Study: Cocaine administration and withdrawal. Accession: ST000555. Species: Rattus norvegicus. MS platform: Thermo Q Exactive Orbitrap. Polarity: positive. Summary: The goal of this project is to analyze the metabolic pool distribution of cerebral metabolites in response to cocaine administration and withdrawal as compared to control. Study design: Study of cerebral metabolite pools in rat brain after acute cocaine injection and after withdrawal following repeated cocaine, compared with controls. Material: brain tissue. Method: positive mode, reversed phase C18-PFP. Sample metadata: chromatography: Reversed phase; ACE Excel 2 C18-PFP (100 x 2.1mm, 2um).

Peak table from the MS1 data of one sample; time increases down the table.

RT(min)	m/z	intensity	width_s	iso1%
3.85	927.3	3.1e4	3	-
3.86	324.3	9.8e4	3	-
3.86	625.0	8.3e4	3	-
3.86	627.1	6.5e4	3	-
3.86	472.3	6.2e4	3	30
3.86	404.1	5.6e4	3	-
3.86	491.9	5.2e4	2	34
3.86	920.7	4.4e4	2	52
3.86	496.7	4.2e4	3	-
3.86	304.2	4.0e4	3	-
3.86	619.0	3.9e4	3	-
3.86	498.0	3.9e4	3	42
3.86	414.2	3.7e4	3	-
3.86	134.3	3.2e4	4	-
3.86	413.2	3.2e4	3	-
3.86	406.1	2.8e4	3	-
3.86	623.9	2.6e4	3	-
3.86	400.0	2.6e4	3	-
3.87	455.4	4.6e4	2	-
3.87	403.1	3.7e4	4	-
3.87	299.4	2.9e4	2	-
3.87	651.3	2.7e4	4	68
3.87	926.2	2.6e4	5	-
3.87	222.2	4.3e4	6	-
3.87	335.2	3.7e4	3	-
3.87	650.4	3.7e4	5	-
3.88	173.0	8.9e4	61	-
3.88	190.1	3.2e4	5	-
3.88	329.9	2.7e4	7	-
3.89	164.1	7.2e4	8	-
3.89	146.3	6.4e4	10	-
3.89	148.1	3.7e4	31	-
3.90	972.7	6.4e4	4	46
3.90	494.3	4.7e4	2	-
3.90	963.9	3.3e4	5	-
3.90	810.7	3.2e4	2	-
3.90	504.3	3.0e4	3	-
3.90	984.7	2.7e4	3	81
3.91	306.2	7.6e4	5	32
3.91	975.9	6.7e4	5	52
3.91	159.2	6.0e4	3	-
3.91	211.3	5.8e4	3	-
3.91	502.8	5.8e4	2	-
3.91	177.0	4.6e4	65	-
3.91	160.2	4.3e4	69	-
3.91	284.0	3.5e4	5	-
3.91	854.0	3.3e4	6	-
3.91	856.1	3.2e4	3	-
3.91	672.5	3.1e4	6	-
3.92	904.7	5.9e4	2	50
3.92	642.2	5.0e4	3	28
3.92	895.4	3.9e4	3	-
3.92	101.2	3.6e4	50	-
3.92	977.4	3.4e4	3	-
3.92	971.1	3.3e4	5	-
3.92	969.4	2.7e4	3	92
3.92	293.0	5.8e4	2	-
3.92	912.4	5.7e4	4	-
3.92	294.2	4.6e4	4	-
3.92	966.1	3.0e4	4	-
3.93	912.8	6.4e4	3	44
3.93	318.2	4.3e4	3	-
3.93	857.3	3.8e4	6	-
3.93	978.0	3.1e4	3	-
3.93	914.8	2.7e4	10	-
3.93	833.6	2.6e4	3	-
3.94	317.2	5.3e4	3	-
3.94	526.5	4.7e4	3	-
3.94	536.2	4.3e4	5	-
3.94	969.9	3.3e4	4	-
3.94	524.9	7.7e4	2	-
3.94	203.1	5.7e4	3	-
3.94	305.1	5.2e4	2	-
3.94	535.8	5.0e4	3	-
3.94	901.7	4.7e4	4	-
3.94	798.2	4.2e4	3	55
3.94	516.3	4.0e4	2	-
3.94	991.2	3.4e4	2	48
3.94	808.0	3.2e4	3	50
3.94	694.5	3.0e4	5	57
3.94	923.1	3.0e4	3	-
3.94	821.3	2.8e4	2	72
3.94	869.5	2.6e4	4	-
3.94	841.9	2.6e4	5	72
3.95	830.6	5.4e4	3	63
3.95	797.4	4.3e4	3	-
3.95	901.2	3.3e4	4	-
3.95	469.1	3.2e4	4	-
3.95	225.1	2.9e4	7	-
3.96	890.5	3.5e4	4	45
3.96	835.8	2.9e4	4	-
3.97	532.7	3.4e4	2	-
3.97	314.2	2.6e4	20	-
3.97	242.1	4.0e4	4	-
3.98	546.9	6.5e4	2	-
3.98	722.6	4.6e4	3	38
3.98	557.8	4.4e4	2	25
3.98	548.2	4.2e4	3	-
3.98	740.3	2.9e4	2	59
3.99	298.3	5.1e4	3	-
